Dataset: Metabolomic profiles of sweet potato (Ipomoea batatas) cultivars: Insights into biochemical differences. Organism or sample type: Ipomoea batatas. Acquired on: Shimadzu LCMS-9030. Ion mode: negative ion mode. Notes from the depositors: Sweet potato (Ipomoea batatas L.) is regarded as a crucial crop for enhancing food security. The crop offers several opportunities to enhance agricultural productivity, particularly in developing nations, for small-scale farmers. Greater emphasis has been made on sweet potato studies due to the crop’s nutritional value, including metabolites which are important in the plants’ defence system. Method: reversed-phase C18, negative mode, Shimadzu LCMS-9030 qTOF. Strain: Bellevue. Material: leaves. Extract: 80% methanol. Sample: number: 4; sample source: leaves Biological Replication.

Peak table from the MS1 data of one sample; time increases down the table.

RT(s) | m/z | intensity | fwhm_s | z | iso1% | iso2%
457 | 556.080 | 1.3e3 | 3 | - | - | -
457 | 555.872 | 1.1e3 | 1 | - | - | -
457 | 555.555 | 8.8e2 | 1 | - | - | -
457 | 481.362 | 1.1e3 | 13 | - | - | -
457 | 278.160 | 1.1e3 | 1 | - | - | -
457 | 557.105 | 8.2e2 | 2 | - | - | -
458 | 715.372 | 2.3e3 | 7 | 1 | 48 | -
458 | 651.248 | 1.5e3 | 5 | 1 | 42 | -
458 | 481.718 | 1.3e3 | 2 | - | - | -
458 | 556.418 | 3.3e3 | 2 | - | - | -
458 | 927.502 | 1.9e3 | 6 | - | - | -
458 | 556.043 | 1.1e3 | 2 | - | - | -
458 | 555.878 | 9.9e2 | 4 | - | - | -
458 | 600.166 | 9.0e2 | 5 | - | - | -
458 | 482.777 | 8.1e2 | 8 | - | - | -
458 | 445.994 | 1.4e3 | 2 | - | - | -
458 | 481.843 | 8.2e2 | 2 | - | - | -
458 | 555.192 | 3.1e3 | 4 | - | - | -
458 | 445.826 | 1.8e3 | 2 | - | - | -
458 | 557.222 | 1.1e3 | 2 | - | - | -
458 | 566.138 | 9.0e2 | 3 | - | - | -
459 | 445.763 | 1.7e3 | 1 | - | - | -
459 | 555.401 | 1.3e3 | 3 | - | - | -
459 | 445.698 | 1.1e3 | 2 | - | - | -
459 | 481.491 | 1.1e3 | 3 | - | - | -
459 | 481.618 | 9.2e2 | 2 | - | - | -
459 | 483.195 | 8.3e2 | 2 | - | - | -
459 | 555.130 | 2.4e3 | 2 | - | - | -
459 | 482.417 | 2.3e3 | 1 | - | - | -
459 | 445.789 | 1.5e3 | 2 | - | - | -
459 | 928.506 | 1.0e3 | 4 | - | - | -
459 | 617.234 | 1.7e3 | 8 | 1 | 35 | -
459 | 481.763 | 1.2e3 | 2 | - | - | -
459 | 445.606 | 1.2e3 | 4 | - | - | -
459 | 482.594 | 8.5e2 | 7 | - | - | -
459 | 482.036 | 1.1e3 | 2 | - | - | -
459 | 986.510 | 1.0e3 | 5 | - | - | -
459 | 445.960 | 1.0e3 | 3 | - | - | -
459 | 481.891 | 9.6e2 | 6 | - | - | -
459 | 555.087 | 1.5e3 | 3 | 2 | 70 | -
459 | 481.604 | 1.2e3 | 2 | 3 | 141 | -
459 | 555.484 | 1.1e3 | 2 | - | - | -
459 | 482.459 | 8.9e2 | 1 | - | - | -
459 | 482.566 | 8.8e2 | 12 | 2 | 53 | -
460 | 963.524 | 3.2e3 | 7 | - | - | -
460 | 481.500 | 2.0e3 | 4 | - | - | -
460 | 555.551 | 1.3e3 | 4 | - | - | -
460 | 555.916 | 1.0e3 | 1 | - | - | -
460 | 985.506 | 1.8e3 | 6 | - | - | -
460 | 556.207 | 1.6e3 | 2 | - | - | -
460 | 559.304 | 1.5e3 | 1 | - | - | -
460 | 445.743 | 1.3e3 | 4 | - | - | -
460 | 446.627 | 1.1e3 | 4 | - | - | -
460 | 446.647 | 1.1e3 | 2 | - | - | -
460 | 482.829 | 1.0e3 | 3 | - | - | -
460 | 482.750 | 1.0e3 | 6 | - | - | -
460 | 481.870 | 1.4e3 | 1 | - | - | -
460 | 555.514 | 1.2e3 | 6 | - | - | -
460 | 557.039 | 9.3e2 | 2 | - | - | -
460 | 556.448 | 8.4e2 | 2 | - | - | -
460 | 556.405 | 1.8e3 | 3 | - | - | -
460 | 445.675 | 1.4e3 | 4 | - | - | -
460 | 481.471 | 1.2e3 | 5 | - | - | -
460 | 481.667 | 1.1e3 | 2 | 2 | 62 | -
460 | 481.572 | 1.0e3 | 2 | - | - | -
460 | 555.694 | 9.4e2 | 3 | - | - | -
460 | 555.938 | 9.3e2 | 2 | - | - | -
461 | 556.809 | 1.4e3 | 1 | - | - | -
461 | 482.803 | 8.9e2 | 6 | - | - | -
461 | 481.539 | 1.8e3 | 1 | - | - | -
461 | 964.527 | 1.7e3 | 6 | - | - | -
461 | 481.798 | 1.1e3 | 4 | - | - | -
461 | 481.985 | 8.5e2 | 2 | - | - | -
461 | 481.964 | 1.4e3 | 3 | - | - | -
461 | 483.200 | 9.7e2 | 2 | - | - | -
461 | 445.916 | 9.0e2 | 2 | - | - | -
461 | 556.533 | 1.2e3 | 2 | - | - | -
461 | 446.017 | 1.0e3 | 2 | - | - | -
461 | 482.141 | 1.0e3 | 5 | - | - | -
461 | 555.429 | 3.4e3 | 17 | - | - | -
461 | 445.894 | 2.5e3 | 2 | - | - | -
461 | 481.731 | 1.6e3 | 1 | - | - | -
461 | 482.704 | 1.2e3 | 6 | - | - | -
461 | 482.483 | 9.9e2 | 4 | - | - | -
461 | 482.219 | 8.3e2 | 2 | - | - | -
462 | 446.365 | 3.3e3 | 1 | - | - | -
462 | 481.167 | 1.5e3 | 3 | - | - | -
462 | 446.085 | 1.3e3 | 1 | - | - | -
462 | 556.177 | 1.3e3 | 1 | - | - | -
462 | 277.126 | 1.1e3 | 2 | - | - | -
462 | 483.810 | 1.1e3 | 2 | - | - | -
462 | 555.207 | 1.6e3 | 3 | - | - | -
462 | 483.757 | 1.1e3 | 3 | - | - | -
462 | 482.380 | 3.3e3 | 3 | - | - | -
462 | 445.726 | 2.0e3 | 2 | - | - | -
462 | 556.431 | 1.8e3 | 3 | - | - | -
462 | 556.215 | 1.1e3 | 2 | - | - | -
462 | 445.464 | 1.1e3 | 2 | 2 | 64 | -
462 | 556.126 | 1.1e3 | 1 | - | - | -
462 | 445.632 | 1.0e3 | 3 | 3 | 67 | -
